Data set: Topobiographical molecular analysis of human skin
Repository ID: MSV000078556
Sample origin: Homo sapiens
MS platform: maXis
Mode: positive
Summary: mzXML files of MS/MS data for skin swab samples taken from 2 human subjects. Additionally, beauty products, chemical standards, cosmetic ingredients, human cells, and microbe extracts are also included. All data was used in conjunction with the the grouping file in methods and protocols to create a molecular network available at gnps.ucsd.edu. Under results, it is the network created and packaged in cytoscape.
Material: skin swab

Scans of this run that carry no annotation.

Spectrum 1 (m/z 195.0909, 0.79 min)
strong (>30%): 105.0324
medium (5-30%): 161.0194 123.0421 106.0349
weak (<5%): 179.1485 177.0866 167.1090 153.0436 128.9843 124.0469

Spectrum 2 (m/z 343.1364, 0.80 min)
strong (>30%): 163.0736 105.0319
medium (5-30%): 341.0060 302.9781 301.0191 297.0516 283.2723 281.8720 189.1243 165.0746 164.0773 106.0333
weak (<5%): 185.1224

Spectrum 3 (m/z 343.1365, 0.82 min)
strong (>30%): 163.0727 105.0317
medium (5-30%): 293.2058 291.1905 258.9429 228.1005 209.1097 207.1678 164.0759 131.0859 106.0353
weak (<5%): 330.9989 327.0752 146.9565 123.0458 100.9490

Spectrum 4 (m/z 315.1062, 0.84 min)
strong (>30%): 177.0889 149.0585 105.0316
medium (5-30%): 179.0952 178.0902 150.0609 123.0414
weak (<5%): 286.1776 242.0910 183.1086 174.1334

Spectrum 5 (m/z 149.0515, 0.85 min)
strong (>30%): 105.0321
medium (5-30%): 147.0746 132.0049 123.0767 121.0266 113.9622 106.0346 104.0466 95.0743 93.0689 91.0355

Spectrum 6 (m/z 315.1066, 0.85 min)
strong (>30%): 177.0899 149.0581 105.0325
medium (5-30%): 225.2180 208.9401 182.9687 178.0934 150.0618 123.0429 100.0779
weak (<5%): 313.3257 313.0654 273.9114 263.0283 256.8994 237.0842 226.0303 91.0507

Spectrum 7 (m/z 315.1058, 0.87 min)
strong (>30%): 177.0889 149.0580
medium (5-30%): 178.0920 150.0641 105.0324
weak (<5%): 123.0451 104.8798

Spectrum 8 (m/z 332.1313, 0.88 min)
strong (>30%): 149.0582
medium (5-30%): 150.0623 105.0318

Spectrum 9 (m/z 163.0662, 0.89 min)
strong (>30%): 105.0324
medium (5-30%): 161.0975 123.0437 119.0844 107.0365 106.0356 101.0949 97.9926
weak (<5%): 147.0289 130.9062 127.0767 117.0709 92.0551 91.0545

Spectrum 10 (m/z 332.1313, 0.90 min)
strong (>30%): 149.0586 105.0316
medium (5-30%): 150.0594 106.0375

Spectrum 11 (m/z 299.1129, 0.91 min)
strong (>30%): 275.2563 258.2473 257.2449 177.0884
medium (5-30%): 281.1949 279.1549 276.2591 240.2398 239.2367 206.9933 200.9850 187.1636 179.0987 178.0901 123.1154 105.0321 97.0306 93.0689

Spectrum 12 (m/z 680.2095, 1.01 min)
strong (>30%): 365.1337 337.1038
medium (5-30%): 638.5532 521.0431 366.1355 355.2162 343.1535 338.1058 257.0205 245.0294 217.0848
weak (<5%): 367.1414 149.0196

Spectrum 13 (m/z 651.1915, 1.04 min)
strong (>30%): 337.1017
medium (5-30%): 605.0522 588.3364 475.0311 460.9330 365.1315 339.1044 338.1059 265.0474 251.1576 227.0746 217.0847 209.0780 192.8665

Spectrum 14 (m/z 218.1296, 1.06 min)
strong (>30%): 209.0608 201.1105 199.0925 198.0083 183.0978 181.0857 178.9969 174.9740 173.0804 149.1361 141.0945 111.0423
medium (5-30%): 203.1108 202.1122 201.1809 185.0820 146.0842 105.0304

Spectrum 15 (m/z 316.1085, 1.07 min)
strong (>30%): 177.0891 149.0585 105.0320
medium (5-30%): 178.0921 150.0603
weak (<5%): 106.0369

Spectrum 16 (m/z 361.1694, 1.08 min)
strong (>30%): 163.0741 105.0320
medium (5-30%): 164.0758 106.0365

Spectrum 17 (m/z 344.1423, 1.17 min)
strong (>30%): 163.0738
medium (5-30%): 327.0796 164.0770 106.0353 105.0320

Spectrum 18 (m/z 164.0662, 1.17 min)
strong (>30%): 149.1093 105.0321
medium (5-30%): 157.0665 147.9826 131.9683 131.1018 125.9830 121.0646 120.0800 115.0809 109.0640 107.0346 106.0355

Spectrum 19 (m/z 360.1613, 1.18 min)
strong (>30%): 163.0737
medium (5-30%): 164.0756 105.0328

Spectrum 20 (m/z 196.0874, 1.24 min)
strong (>30%): 123.0433 105.0319
medium (5-30%): 177.0857 165.0338 161.0508 133.0830 124.0492 122.9423 117.0021 110.1068 106.0337

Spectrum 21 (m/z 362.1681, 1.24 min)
strong (>30%): 163.0737 105.0321
medium (5-30%): 321.1107 164.0769

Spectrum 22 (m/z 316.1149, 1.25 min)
strong (>30%): 177.0886 149.0586 105.0314
medium (5-30%): 306.9815 298.0601 279.0520 263.0897 217.0790 178.0934 176.0962 150.0596 105.0692
weak (<5%): 227.8694 209.0695 148.0649 123.0393 99.0444 80.9335

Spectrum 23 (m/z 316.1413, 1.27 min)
strong (>30%): 177.0891 149.0584 105.0323
medium (5-30%): 297.0654 228.0795 227.0867 199.1543 178.0941 150.0669 123.0459 112.0113 106.0344
weak (<5%): 314.3296 292.0665 180.0545 151.0555 132.0826 122.0291

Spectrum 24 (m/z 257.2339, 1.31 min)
strong (>30%): 163.0741 103.0732
medium (5-30%): 217.0811 201.1851 173.1551 167.1457 164.0751 163.1457 158.9233 150.1308 149.1347 149.0949 139.1107 135.1142 121.1007 111.0790 105.0298 93.0689

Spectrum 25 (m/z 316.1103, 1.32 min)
strong (>30%): 177.0891 149.0593 105.0306
medium (5-30%): 297.1717 296.3292 267.0159 254.8165 247.1690 223.1670 201.1231 191.0074 178.0937 177.9903 151.0639 150.0603 145.1042 124.0447 106.0353

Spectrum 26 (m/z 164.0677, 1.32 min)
strong (>30%): 105.0332
medium (5-30%): 162.0667 149.1110 148.9735 131.9684 131.0473 130.9745 125.9876 116.0506 107.0685

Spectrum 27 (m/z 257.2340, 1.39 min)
strong (>30%): 163.0745 117.0891 111.0773
medium (5-30%): 237.2151 217.0818 181.1523 164.0733 163.1461 159.1355 140.1138 139.1119 121.0992 109.1008 105.0327 103.0739 101.0621 97.0630 95.0858

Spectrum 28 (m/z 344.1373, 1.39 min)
strong (>30%): 163.0735 105.0316
medium (5-30%): 322.9678 305.1798 299.1870 293.2128 258.0289 258.0033 250.3141 245.0233 203.1811 164.0787 121.0582 106.0344
weak (<5%): 327.0736

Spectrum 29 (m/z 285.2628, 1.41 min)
strong (>30%): 283.1490 265.2483 244.2365 243.2275 219.1937 165.1641 139.1089 121.1015 117.0895 95.0855
medium (5-30%): 267.0484 263.0800 227.1227 191.1662 131.1059 123.1149 111.0769 107.0816

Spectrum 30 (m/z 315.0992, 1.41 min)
strong (>30%): 177.0887 149.0577 105.0320
medium (5-30%): 218.0907 178.0947 150.0596
weak (<5%): 313.1605 230.9953 230.1168 184.1000 179.0959 173.1118 163.0248 108.0098 106.0409

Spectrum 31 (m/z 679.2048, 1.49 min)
strong (>30%): 365.1344 337.1018
medium (5-30%): 582.6937 567.1343 504.0566 471.1179 366.1378 345.1342 343.1536 338.1074 337.0416 336.1917 335.1208 315.1091 244.1060 243.0913 164.0774 155.9821

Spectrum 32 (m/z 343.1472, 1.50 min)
strong (>30%): 163.0736 105.0318
medium (5-30%): 327.0824 164.0749
weak (<5%): 328.0755 254.0168 207.1163 182.0823 168.0613 149.1288 146.9059 143.1161 143.0162 106.0345 104.8634

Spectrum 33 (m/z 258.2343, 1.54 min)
strong (>30%): 256.2570 244.0376 243.2344 239.1254 217.0835 163.0731 105.0286
medium (5-30%): 242.1034 235.1169 233.2063 199.1739 162.0970 145.1205 126.0969 125.0987 109.0994 109.0620 93.0689

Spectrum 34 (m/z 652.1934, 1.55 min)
strong (>30%): 337.1039
medium (5-30%): 441.1064 393.1470 366.1436 365.1306 339.1142 338.1051 309.1278 307.2392 261.1037 219.1048 178.0937

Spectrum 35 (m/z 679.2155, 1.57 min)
strong (>30%): 365.1349 337.0997
medium (5-30%): 559.6920 497.1039 445.0444 381.9883 367.1360 366.1342 345.1451 340.1206 339.1105 338.1043 324.1155 181.0857
weak (<5%): 383.0849 366.1887 339.1362 193.0599

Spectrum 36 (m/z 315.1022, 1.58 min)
strong (>30%): 177.0898 149.0582 105.0321
medium (5-30%): 313.0339 279.0513 273.0271 247.0660 225.0780 178.0922 177.0050 166.0033 164.0800 153.0683 150.0605 149.0221 106.0364 91.0526 87.9829

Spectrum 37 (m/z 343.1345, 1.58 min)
strong (>30%): 163.0730 105.0323
medium (5-30%): 327.0759 317.2055 314.1676 198.1316 164.0764 145.0564 106.0365
weak (<5%): 341.1795 328.0865 320.9843 301.1331 209.1472 189.1272 165.0696 152.0394 104.9307

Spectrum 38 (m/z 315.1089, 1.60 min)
strong (>30%): 177.0882 149.0576 105.0321
medium (5-30%): 233.1154 227.1258 179.0945 178.0928 150.0612 123.0427 106.0344
weak (<5%): 299.3006 289.1722 281.0918 227.0240 211.0723 183.1033 149.0913 113.1315

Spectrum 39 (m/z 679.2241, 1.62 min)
strong (>30%): 365.1343 337.1039
medium (5-30%): 659.3077 588.0378 524.6573 452.0343 409.0777 403.1480 381.0682 367.1368 366.1378 339.1116 338.1060 297.0586 291.0414 164.0749 149.0598 105.0346

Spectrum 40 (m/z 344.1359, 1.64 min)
strong (>30%): 163.0738 105.0319
medium (5-30%): 325.0900 297.0668 292.0734 249.1830 247.0753 237.2313 233.0729 211.1098 204.0662 202.9856 185.0752 169.9638 164.0786 159.0813 106.0383 105.0835

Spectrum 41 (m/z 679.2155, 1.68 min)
strong (>30%): 366.1377 365.1349 337.1018
medium (5-30%): 596.3885 383.0772 380.0713 367.1341 360.0778 339.1070 338.1013 336.0094 335.2227 165.0874 150.1454 106.0353

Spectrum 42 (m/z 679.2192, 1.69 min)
strong (>30%): 365.1335 337.1046
medium (5-30%): 367.1402 366.1377 338.1082
weak (<5%): 621.3502 449.0844 256.0589 249.1547 149.0618 105.0305

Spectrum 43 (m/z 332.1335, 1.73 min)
strong (>30%): 149.0581
medium (5-30%): 150.0598 105.0315

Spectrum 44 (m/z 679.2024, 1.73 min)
strong (>30%): 365.1338 337.1035
medium (5-30%): 554.0200 367.1364 366.1367 338.1085
weak (<5%): 637.5488 363.2045

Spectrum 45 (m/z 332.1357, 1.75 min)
strong (>30%): 149.0584
medium (5-30%): 150.0601 105.0315
weak (<5%): 315.1339 312.0217 266.0260

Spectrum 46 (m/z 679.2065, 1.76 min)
strong (>30%): 365.1335 337.1029
medium (5-30%): 367.1417 366.1349 365.0826 338.1039 261.1025
weak (<5%): 626.8216 495.0761 381.0943 187.0630 164.0826

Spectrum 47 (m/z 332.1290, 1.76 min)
strong (>30%): 149.0583
medium (5-30%): 150.0605 105.0322
weak (<5%): 315.1198 284.0461 245.0949 106.0354 91.9217

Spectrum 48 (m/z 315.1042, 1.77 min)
strong (>30%): 177.0883 149.0581
medium (5-30%): 294.0406 263.0156 181.1099 178.0941 150.0611 106.0366 105.0320
weak (<5%): 313.2626 265.1415 219.1020 216.1193 209.0092 163.0756 151.0336 140.0409 124.9854

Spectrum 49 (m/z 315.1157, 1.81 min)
strong (>30%): 177.0890 149.0581 105.0316
medium (5-30%): 287.0159 276.0711 261.1777 243.0883 214.1451 178.0947 150.0604 137.0945 127.0364 123.0447 111.0791 106.0380
weak (<5%): 272.2524 223.1255 116.9957

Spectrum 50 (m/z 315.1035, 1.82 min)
strong (>30%): 177.0890 149.0585 105.0335
medium (5-30%): 313.2380 313.1587 272.2656 266.9120 263.1995 257.0430 203.1471 197.0752 179.0885 178.0916 150.0639 129.0680 106.0363

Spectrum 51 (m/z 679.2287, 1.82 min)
strong (>30%): 365.1331
medium (5-30%): 367.1351 366.1356 338.1046 337.1045 209.0150
weak (<5%): 656.1211 531.2769 503.1511 355.0291 300.1886 106.0344

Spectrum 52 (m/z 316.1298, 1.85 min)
strong (>30%): 177.0887 149.0571 105.0324
medium (5-30%): 312.2254 292.0836 275.0808 265.0897 235.0835 216.1661 178.0910 174.1021 151.0659 150.0618 141.0544 135.1183 122.0577 121.0910 106.0361

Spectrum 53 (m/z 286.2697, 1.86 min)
strong (>30%): 267.1621 265.2626 253.1435 252.9664 252.1260 249.1139 243.2268 230.9953 217.0848 201.1807 182.9016 171.1347 163.0716 125.0965 119.0692 111.1146 103.0764 95.0860

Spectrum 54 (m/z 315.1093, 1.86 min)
strong (>30%): 177.0891 149.0584 105.0329
medium (5-30%): 313.3364 282.0825 276.8478 247.0284 241.0035 200.0475 187.0276 178.0924 150.0631 149.0883 141.0945 131.0678 123.0420 121.0878 107.0409

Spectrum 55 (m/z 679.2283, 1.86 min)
strong (>30%): 365.1343 337.1047
medium (5-30%): 679.2350 366.1378 338.1073
weak (<5%): 367.1358 339.1047 288.0339

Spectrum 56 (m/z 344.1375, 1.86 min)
strong (>30%): 163.0724 105.0315
medium (5-30%): 319.1524 290.1839 245.9952 164.0751 149.0997 106.0370
weak (<5%): 342.2740 335.0917 326.0172 321.1873 281.0683 280.0725 248.1734 113.0215

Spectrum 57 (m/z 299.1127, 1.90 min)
strong (>30%): 257.2448 177.0885
medium (5-30%): 289.2715 279.0454 276.2593 258.2482 240.2479 239.2368 221.2229 178.0924 173.1590 135.1160 125.0988 123.0415 109.0970 105.0326 96.0909 95.0879

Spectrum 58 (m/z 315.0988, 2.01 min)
strong (>30%): 177.0903 149.0577 105.0325
medium (5-30%): 313.1541 291.0583 275.0314 265.1123 246.0233 243.1255 211.8702 199.0505 185.0184 178.0916 165.0109 161.9807 150.0625 132.0781 106.0332

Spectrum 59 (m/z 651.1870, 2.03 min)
strong (>30%): 337.1035
medium (5-30%): 607.1130 606.8044 467.8008 393.0839 365.1310 353.0798 351.1324 338.1052 309.1484 261.1165 216.0987 190.1044 186.0799 149.0614
weak (<5%): 379.0797 347.0130 338.0277

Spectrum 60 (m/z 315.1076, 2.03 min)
strong (>30%): 177.0900 149.0582 105.0329
medium (5-30%): 313.1465 273.1584 260.1248 194.0556 180.0945 178.0906 151.0628 150.0607
weak (<5%): 209.1902 199.0701 197.0806 153.9156 137.0571 123.0437 106.0339
